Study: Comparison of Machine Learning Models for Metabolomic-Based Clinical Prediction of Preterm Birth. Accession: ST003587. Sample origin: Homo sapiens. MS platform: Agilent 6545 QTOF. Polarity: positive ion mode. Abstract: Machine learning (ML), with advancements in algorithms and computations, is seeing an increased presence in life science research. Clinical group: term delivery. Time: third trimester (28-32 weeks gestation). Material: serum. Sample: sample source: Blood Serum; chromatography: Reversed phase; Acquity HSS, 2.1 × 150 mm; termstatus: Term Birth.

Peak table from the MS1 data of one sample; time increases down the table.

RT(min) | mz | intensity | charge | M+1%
4.01 | 192.100 | 1.0e3 | - | -
4.01 | 601.319 | 9.3e2 | - | -
4.01 | 113.096 | 9.0e2 | - | -
4.01 | 305.147 | 8.4e2 | - | -
4.01 | 557.293 | 7.1e2 | - | -
4.02 | 179.068 | 3.0e3 | - | -
4.02 | 390.247 | 2.6e3 | - | -
4.02 | 559.308 | 1.8e3 | - | -
4.02 | 199.058 | 1.2e3 | - | -
4.02 | 290.159 | 1.0e3 | - | -
4.02 | 363.161 | 9.8e2 | - | -
4.02 | 839.450 | 6.8e2 | 1 | 41
4.02 | 548.292 | 5.5e2 | - | -
4.02 | 728.382 | 9.4e2 | 1 | 44
4.03 | 239.089 | 3.1e3 | 1 | 11
4.03 | 255.120 | 1.7e3 | - | -
4.03 | 701.390 | 7.9e2 | - | -
4.03 | 307.162 | 7.1e2 | - | -
4.03 | 301.152 | 7.1e2 | - | -
4.03 | 176.105 | 5.0e2 | - | -
4.03 | 667.377 | 8.4e2 | - | -
4.03 | 317.154 | 6.0e2 | - | -
4.03 | 287.145 | 5.9e2 | - | -
4.03 | 204.100 | 5.8e2 | - | -
4.03 | 391.251 | 4.8e2 | - | -
4.04 | 196.058 | 1.3e3 | - | -
4.04 | 156.101 | 1.3e3 | - | -
4.04 | 251.088 | 8.0e2 | - | -
4.04 | 286.200 | 5.3e2 | - | -
4.04 | 700.387 | 2.3e3 | - | -
4.05 | 595.327 | 5.7e2 | - | -
4.05 | 189.049 | 4.8e2 | - | -
4.05 | 213.073 | 2.2e3 | - | -
4.05 | 218.970 | 7.1e2 | - | -
4.05 | 525.284 | 6.3e2 | - | -
4.05 | 294.167 | 6.2e2 | - | -
4.05 | 536.270 | 5.8e2 | - | -
4.06 | 147.031 | 1.1e3 | - | -
4.06 | 190.084 | 9.4e2 | - | -
4.06 | 155.107 | 6.8e2 | - | -
4.06 | 152.107 | 5.0e2 | - | -
4.07 | 463.290 | 8.3e2 | - | -
4.07 | 444.245 | 5.4e2 | - | -
4.07 | 260.185 | 1.0e3 | - | -
4.07 | 224.164 | 6.6e2 | - | -
4.08 | 524.283 | 1.3e3 | - | -
4.08 | 308.688 | 1.0e3 | - | -
4.08 | 97.065 | 8.3e2 | - | -
4.08 | 165.049 | 6.8e2 | - | -
4.08 | 211.057 | 8.2e2 | - | -
4.08 | 184.170 | 6.1e2 | - | -
4.08 | 331.135 | 6.0e2 | - | -
4.09 | 366.237 | 3.6e3 | - | -
4.09 | 100.076 | 2.0e3 | - | -
4.09 | 293.185 | 1.2e3 | - | -
4.09 | 95.085 | 7.5e2 | - | -
4.09 | 128.107 | 5.5e2 | - | -
4.09 | 243.120 | 3.2e3 | 1 | 12
4.09 | 202.597 | 6.1e2 | - | -
4.09 | 753.447 | 5.7e2 | - | -
4.09 | 191.127 | 5.3e2 | - | -
4.09 | 414.199 | 5.3e2 | - | -
4.10 | 275.080 | 1.7e3 | - | -
4.10 | 115.041 | 1.4e3 | - | -
4.10 | 169.085 | 7.1e2 | - | -
4.10 | 327.662 | 5.4e2 | - | -
4.10 | 441.246 | 1.7e3 | - | -
4.10 | 335.659 | 6.8e2 | 2 | 45
4.10 | 127.039 | 6.3e2 | - | -
4.11 | 259.115 | 1.7e3 | - | -
4.11 | 654.347 | 1.3e3 | 1 | 31
4.11 | 211.144 | 1.2e3 | - | -
4.11 | 113.024 | 5.9e2 | - | -
4.11 | 215.090 | 5.1e2 | - | -
4.12 | 640.360 | 2.0e3 | 1 | 26
4.12 | 594.324 | 1.8e3 | - | -
4.12 | 255.084 | 1.5e3 | - | -
4.12 | 289.125 | 1.2e3 | - | -
4.12 | 632.363 | 7.8e2 | 1 | 39
4.12 | 316.685 | 7.1e2 | - | -
4.12 | 167.032 | 4.8e2 | - | -
4.12 | 264.125 | 2.7e3 | - | -
4.12 | 616.368 | 1.3e3 | - | -
4.12 | 69.994 | 4.9e2 | - | -
4.13 | 472.240 | 6.0e2 | - | -
4.13 | 127.056 | 6.0e2 | - | -
4.13 | 289.151 | 1.1e3 | - | -
4.13 | 116.107 | 1.0e3 | - | -
4.14 | 251.125 | 5.4e2 | - | -
4.14 | 202.084 | 3.2e3 | 1 | 10
4.14 | 186.068 | 2.8e3 | 1 | 14
4.14 | 126.091 | 5.6e2 | - | -
4.15 | 295.078 | 6.8e2 | - | -
4.15 | 241.104 | 3.6e3 | 1 | 11
4.15 | 163.073 | 2.5e3 | - | -
4.15 | 271.115 | 1.1e3 | - | -
4.15 | 183.033 | 6.1e2 | - | -
4.16 | 201.110 | 1.3e3 | - | -
4.16 | 263.138 | 8.4e2 | - | -
4.16 | 141.091 | 8.3e2 | - | -
4.16 | 398.203 | 6.8e2 | - | -
4.16 | 112.533 | 6.5e2 | - | -
4.16 | 205.088 | 5.0e2 | - | -
4.16 | 371.226 | 4.9e2 | - | -
4.16 | 189.050 | 1.0e3 | - | -
4.16 | 202.596 | 9.5e2 | - | -
4.16 | 345.196 | 9.5e2 | - | -
4.16 | 221.128 | 8.1e2 | - | -
4.16 | 453.229 | 6.5e2 | - | -
4.16 | 254.175 | 5.0e2 | - | -
4.16 | 391.198 | 4.9e2 | - | -
4.17 | 287.101 | 2.0e3 | - | -
4.17 | 753.450 | 1.7e3 | 1 | 36
4.18 | 257.099 | 9.5e2 | - | -
4.18 | 127.074 | 8.6e2 | - | -
4.18 | 207.104 | 7.3e2 | - | -
4.18 | 392.201 | 5.3e2 | - | -
4.18 | 322.212 | 5.0e2 | - | -
4.18 | 200.164 | 1.5e3 | - | -
4.18 | 509.272 | 9.4e2 | - | -
4.18 | 253.154 | 6.7e2 | - | -
4.19 | 165.052 | 9.0e2 | - | -
4.19 | 550.260 | 7.6e2 | 2 | 59
4.19 | 105.033 | 7.1e2 | - | -
4.19 | 207.100 | 6.9e2 | - | -
4.19 | 263.052 | 5.0e2 | - | -
4.19 | 333.147 | 1.9e3 | 1 | 20
4.19 | 160.133 | 1.8e3 | - | -
4.19 | 372.497 | 7.6e2 | 3 | 81
4.20 | 114.128 | 6.4e2 | - | -
4.20 | 180.065 | 5.9e2 | - | -
4.20 | 248.126 | 4.9e2 | - | -
4.20 | 291.167 | 1.9e3 | 1 | 16
4.20 | 345.179 | 1.4e3 | - | -
4.20 | 301.152 | 4.9e2 | - | -
4.21 | 197.115 | 2.2e3 | 1 | 14
4.21 | 193.143 | 2.9e3 | - | -
4.21 | 294.085 | 1.5e3 | - | -
4.21 | 116.550 | 8.6e2 | - | -
4.21 | 345.082 | 7.6e2 | - | -
4.21 | 117.091 | 5.8e2 | - | -
4.22 | 136.562 | 8.4e2 | - | -
4.22 | 163.083 | 7.4e2 | - | -
4.22 | 213.012 | 7.0e2 | - | -
4.22 | 222.149 | 5.6e2 | - | -
4.22 | 204.100 | 4.9e2 | - | -
4.23 | 148.562 | 1.3e3 | - | -
4.23 | 301.094 | 7.1e2 | - | -
4.23 | 407.187 | 5.5e2 | - | -
4.23 | 123.081 | 1.6e3 | - | -
4.23 | 364.222 | 1.4e3 | 2 | 42
4.23 | 311.885 | 1.2e3 | - | -
4.23 | 610.319 | 9.1e2 | 1 | 38
4.23 | 288.180 | 7.7e2 | - | -
4.23 | 778.445 | 6.9e2 | - | -
4.23 | 362.240 | 5.9e2 | - | -
4.24 | 614.780 | 2.4e3 | 2 | 61
4.24 | 622.763 | 8.7e2 | 2 | 66
4.24 | 626.350 | 2.7e3 | 1 | 31
4.24 | 415.512 | 2.5e3 | 3 | 61
4.24 | 402.862 | 1.1e3 | 3 | 78
4.24 | 129.090 | 8.7e2 | - | -
4.24 | 312.137 | 8.6e2 | - | -
4.24 | 513.302 | 8.5e2 | - | -
4.24 | 287.145 | 7.6e2 | - | -
4.24 | 727.436 | 7.4e2 | 1 | 42
4.24 | 625.771 | 7.0e2 | 2 | 64
4.24 | 538.299 | 5.4e2 | - | -
4.25 | 811.456 | 2.8e3 | 1 | 37
4.25 | 353.490 | 1.4e3 | 3 | 54
4.25 | 714.402 | 7.1e2 | - | -
4.25 | 659.361 | 5.6e2 | - | -
4.25 | 797.439 | 5.2e2 | - | -
4.25 | 353.491 | 1.3e3 | 3 | 61
4.25 | 521.749 | 1.0e3 | 2 | 53
4.26 | 229.104 | 2.8e3 | 1 | 13
4.26 | 635.351 | 2.2e3 | 1 | 39
4.26 | 668.361 | 9.0e2 | 1 | 44
4.26 | 671.379 | 7.9e2 | - | -
4.26 | 950.517 | 7.7e2 | 1 | 55
4.26 | 697.797 | 6.1e2 | 2 | 71
4.26 | 694.789 | 5.7e2 | 2 | 84
4.26 | 187.096 | 4.8e2 | - | -
4.26 | 463.529 | 1.9e3 | 3 | 70
4.26 | 705.392 | 1.8e3 | 1 | 44
4.26 | 765.419 | 1.5e3 | 1 | 42
4.26 | 450.880 | 1.3e3 | 3 | 97
4.26 | 723.403 | 9.1e2 | 1 | 42
4.27 | 686.807 | 1.9e3 | 2 | 61
4.27 | 361.152 | 1.7e3 | - | -
4.27 | 347.899 | 1.5e3 | - | -
4.27 | 434.518 | 1.2e3 | 3 | 59
4.27 | 643.291 | 9.7e2 | 2 | 65
4.27 | 258.170 | 8.2e2 | - | -
4.27 | 233.125 | 8.1e2 | - | -
4.27 | 555.313 | 7.9e2 | - | -
4.27 | 253.140 | 7.1e2 | - | -
4.27 | 421.870 | 6.9e2 | 3 | 71
4.27 | 326.391 | 6.3e2 | - | -
4.27 | 326.141 | 6.2e2 | - | -
4.28 | 203.139 | 3.3e3 | 1 | 10
4.28 | 303.156 | 2.4e3 | 1 | 19
4.28 | 348.150 | 8.8e2 | - | -
4.28 | 770.429 | 5.0e2 | - | -
4.28 | 269.098 | 4.9e2 | - | -
4.28 | 670.376 | 2.1e3 | - | -
4.28 | 179.154 | 8.1e2 | - | -
4.29 | 497.272 | 2.1e3 | - | -
4.29 | 314.216 | 1.2e3 | - | -
4.29 | 177.052 | 1.1e3 | - | -
4.29 | 297.189 | 1.0e3 | - | -
4.29 | 208.130 | 7.7e2 | - | -
4.29 | 162.127 | 6.8e2 | - | -
4.29 | 215.023 | 5.1e2 | - | -
4.29 | 245.135 | 1.8e3 | - | -
4.29 | 208.095 | 1.4e3 | - | -
4.29 | 768.848 | 5.7e2 | 2 | 87
4.29 | 180.100 | 5.1e2 | - | -
4.29 | 210.044 | 4.9e2 | - | -
4.30 | 191.068 | 3.3e3 | 1 | 8
4.30 | 194.115 | 2.3e3 | - | -
4.30 | 227.088 | 1.9e3 | - | -
4.30 | 169.085 | 1.3e3 | - | -
4.30 | 135.081 | 9.8e2 | - | -
4.30 | 372.219 | 8.6e2 | 2 | 52
4.30 | 391.192 | 6.5e2 | - | -
4.30 | 513.267 | 6.5e2 | - | -
4.30 | 273.130 | 8.3e2 | - | -
4.31 | 737.419 | 2.6e3 | 1 | 40
4.31 | 400.219 | 1.3e3 | 1 | 27
4.31 | 172.133 | 5.0e2 | - | -
4.31 | 363.198 | 2.6e3 | - | -
4.31 | 922.524 | 2.3e3 | 1 | 51
4.31 | 224.126 | 1.5e3 | - | -
4.31 | 552.314 | 1.5e3 | - | -
4.31 | 712.387 | 1.1e3 | 1 | 36
4.31 | 560.311 | 5.9e2 | - | -
4.32 | 456.247 | 1.9e3 | 1 | 28
4.32 | 432.279 | 1.1e3 | - | -
4.32 | 876.492 | 8.8e2 | 1 | 51
4.32 | 91.505 | 5.0e2 | - | -
4.33 | 420.258 | 7.6e2 | - | -
4.33 | 574.357 | 6.1e2 | - | -
4.33 | 313.152 | 5.3e2 | - | -
4.33 | 438.738 | 4.9e2 | - | -
4.34 | 196.050 | 3.6e3 | - | -
4.34 | 386.203 | 1.5e3 | 1 | 27
4.34 | 125.071 | 1.2e3 | - | -
4.34 | 441.738 | 6.0e2 | - | -
4.34 | 447.734 | 5.5e2 | - | -
4.34 | 376.656 | 1.8e3 | 2 | 38
4.34 | 214.105 | 1.3e3 | - | -
4.34 | 165.102 | 1.1e3 | - | -
4.34 | 198.047 | 9.7e2 | - | -
4.34 | 755.311 | 6.9e2 | 2 | 74
4.34 | 779.431 | 6.4e2 | - | -
4.34 | 834.470 | 5.5e2 | - | -
4.35 | 501.872 | 2.7e3 | 3 | 66
4.35 | 489.223 | 2.5e3 | 3 | 64
4.35 | 744.320 | 2.2e3 | 2 | 75
4.35 | 752.303 | 9.6e2 | 2 | 57
4.35 | 418.229 | 7.2e2 | - | -
4.35 | 377.157 | 5.7e2 | - | -
4.35 | 781.444 | 2.0e3 | 1 | 39
4.35 | 746.419 | 1.3e3 | - | -
4.35 | 376.906 | 1.3e3 | - | -
4.35 | 620.340 | 8.4e2 | - | -
4.35 | 889.513 | 4.9e2 | - | -
4.36 | 635.848 | 4.8e2 | - | -
4.36 | 247.141 | 1.5e3 | - | -
4.37 | 139.076 | 2.4e3 | - | -
4.37 | 583.309 | 7.6e2 | - | -
4.37 | 825.469 | 6.4e2 | 1 | 47
4.37 | 114.092 | 1.9e3 | - | -
4.37 | 816.460 | 1.2e3 | 1 | 51
4.37 | 450.743 | 5.6e2 | - | -
4.38 | 248.125 | 2.4e3 | - | -
4.38 | 427.753 | 8.5e2 | 2 | 54
4.38 | 823.455 | 7.4e2 | - | -
4.39 | 303.141 | 1.9e3 | - | -
4.39 | 246.023 | 5.9e2 | - | -
4.39 | 498.275 | 5.4e2 | - | -
4.39 | 451.214 | 5.1e2 | - | -
4.39 | 166.122 | 2.1e3 | - | -
4.39 | 419.756 | 1.5e3 | - | -
4.39 | 721.388 | 8.0e2 | 1 | 47
4.39 | 430.747 | 6.8e2 | 2 | 64
4.39 | 584.265 | 5.3e2 | - | -
4.40 | 227.088 | 1.6e3 | - | -
4.40 | 293.083 | 9.2e2 | - | -
4.40 | 207.063 | 9.1e2 | - | -
4.40 | 161.058 | 8.6e2 | - | -
4.40 | 150.091 | 5.2e2 | - | -
4.40 | 235.070 | 1.6e3 | - | -
4.40 | 173.107 | 1.2e3 | - | -
4.40 | 486.782 | 5.9e2 | - | -
4.40 | 528.289 | 5.8e2 | - | -
4.41 | 377.176 | 7.1e2 | - | -
4.41 | 330.226 | 5.0e2 | - | -
4.42 | 501.294 | 2.5e3 | 1 | 12
4.42 | 183.101 | 1.1e3 | - | -
4.42 | 252.066 | 8.7e2 | - | -
4.42 | 739.329 | 6.7e2 | 2 | 78
4.42 | 361.182 | 6.0e2 | - | -
4.42 | 303.166 | 1.2e3 | - | -
4.42 | 109.101 | 1.1e3 | - | -
4.42 | 231.090 | 9.8e2 | - | -
4.42 | 609.790 | 8.7e2 | 2 | 67
4.42 | 300.180 | 5.7e2 | - | -
4.43 | 225.073 | 1.3e3 | - | -
4.43 | 169.120 | 1.3e3 | - | -
4.43 | 69.070 | 1.0e3 | - | -
4.43 | 380.252 | 5.7e2 | - | -
4.44 | 663.382 | 1.1e3 | - | -
4.44 | 506.277 | 1.1e3 | 2 | 49
4.44 | 649.368 | 4.9e2 | - | -
4.44 | 283.114 | 8.2e2 | - | -
4.44 | 747.419 | 7.6e2 | - | -
4.44 | 263.116 | 6.2e2 | 3 | 45
4.44 | 224.096 | 5.1e2 | - | -
4.45 | 749.381 | 3.3e3 | 1 | 32
4.45 | 666.381 | 7.2e2 | - | -
4.45 | 516.759 | 6.9e2 | 2 | 76
4.45 | 171.100 | 1.3e3 | - | -
4.45 | 497.773 | 9.5e2 | - | -
4.45 | 253.153 | 5.6e2 | - | -
4.46 | 892.512 | 1.4e3 | - | -
4.46 | 486.280 | 9.2e2 | - | -
4.46 | 343.216 | 6.2e2 | - | -
4.46 | 347.159 | 5.3e2 | - | -
4.46 | 404.751 | 4.8e2 | - | -
4.46 | 989.565 | 2.9e3 | 1 | 46
4.46 | 193.084 | 2.7e3 | 1 | 15
4.46 | 191.068 | 1.9e3 | - | -
4.46 | 475.290 | 1.4e3 | - | -
4.46 | 476.302 | 1.1e3 | - | -
4.46 | 222.110 | 7.7e2 | - | -
4.47 | 257.099 | 1.6e3 | - | -
4.47 | 285.130 | 1.3e3 | - | -
4.47 | 936.537 | 4.9e2 | - | -
4.47 | 433.279 | 4.9e2 | - | -
4.47 | 291.168 | 4.8e2 | - | -
4.47 | 258.131 | 1.6e3 | - | -
4.47 | 255.119 | 1.5e3 | - | -
4.47 | 204.099 | 6.6e2 | - | -
4.47 | 212.119 | 5.7e2 | - | -
4.47 | 512.288 | 5.0e2 | - | -
4.47 | 808.831 | 5.0e2 | 2 | 98
4.47 | 890.501 | 4.9e2 | - | -
4.48 | 848.487 | 1.6e3 | - | -
4.48 | 987.565 | 5.9e2 | - | -
4.48 | 155.107 | 5.4e2 | - | -
4.48 | 483.789 | 5.2e2 | - | -
4.48 | 412.219 | 5.1e2 | - | -
4.49 | 874.503 | 3.4e3 | 1 | 48
4.49 | 407.224 | 1.4e3 | - | -
4.49 | 341.215 | 1.4e3 | - | -
4.49 | 286.200 | 1.0e3 | - | -
4.49 | 126.091 | 8.9e2 | - | -
4.49 | 240.180 | 6.9e2 | - | -
4.49 | 101.060 | 6.4e2 | - | -
4.50 | 185.128 | 1.7e3 | - | -
4.50 | 232.153 | 7.4e2 | - | -
4.50 | 190.086 | 5.0e2 | - | -
4.50 | 174.128 | 2.7e3 | 1 | 16
4.50 | 254.136 | 2.1e3 | - | -
4.50 | 175.074 | 1.6e3 | - | -
4.50 | 475.791 | 8.4e2 | - | -
4.50 | 483.286 | 7.8e2 | - | -
4.50 | 505.271 | 6.0e2 | - | -
4.50 | 153.091 | 5.4e2 | - | -
4.50 | 214.143 | 5.3e2 | - | -
4.51 | 344.193 | 1.3e3 | - | -
4.51 | 258.242 | 1.0e3 | - | -
4.51 | 494.274 | 7.7e2 | 2 | 52
4.52 | 552.806 | 1.6e3 | 2 | 67
4.52 | 511.287 | 1.2e3 | - | -
4.52 | 530.824 | 1.1e3 | 2 | 80
4.52 | 562.313 | 7.8e2 | 2 | 43
4.52 | 172.097 | 7.2e2 | - | -
4.52 | 476.267 | 7.0e2 | 2 | 50
4.53 | 731.408 | 7.8e2 | 1 | 51
4.53 | 777.448 | 6.8e2 | - | -
4.53 | 559.814 | 5.3e2 | - | -
4.53 | 608.340 | 2.1e3 | - | -
4.53 | 541.815 | 8.4e2 | 2 | 74
4.53 | 849.488 | 7.4e2 | - | -
4.53 | 774.449 | 6.2e2 | - | -
4.53 | 583.824 | 5.8e2 | - | -
4.53 | 504.278 | 5.2e2 | 2 | 55
4.53 | 553.810 | 5.2e2 | - | -
4.54 | 192.099 | 3.1e3 | 1 | 10
4.54 | 229.105 | 2.5e3 | - | -
4.54 | 985.570 | 2.1e3 | - | -
4.54 | 561.811 | 1.3e3 | - | -
4.54 | 857.487 | 8.8e2 | - | -
4.54 | 560.805 | 7.2e2 | 2 | 67
4.54 | 694.379 | 6.8e2 | - | -
4.54 | 927.528 | 6.6e2 | - | -
4.54 | 120.081 | 5.5e2 | - | -
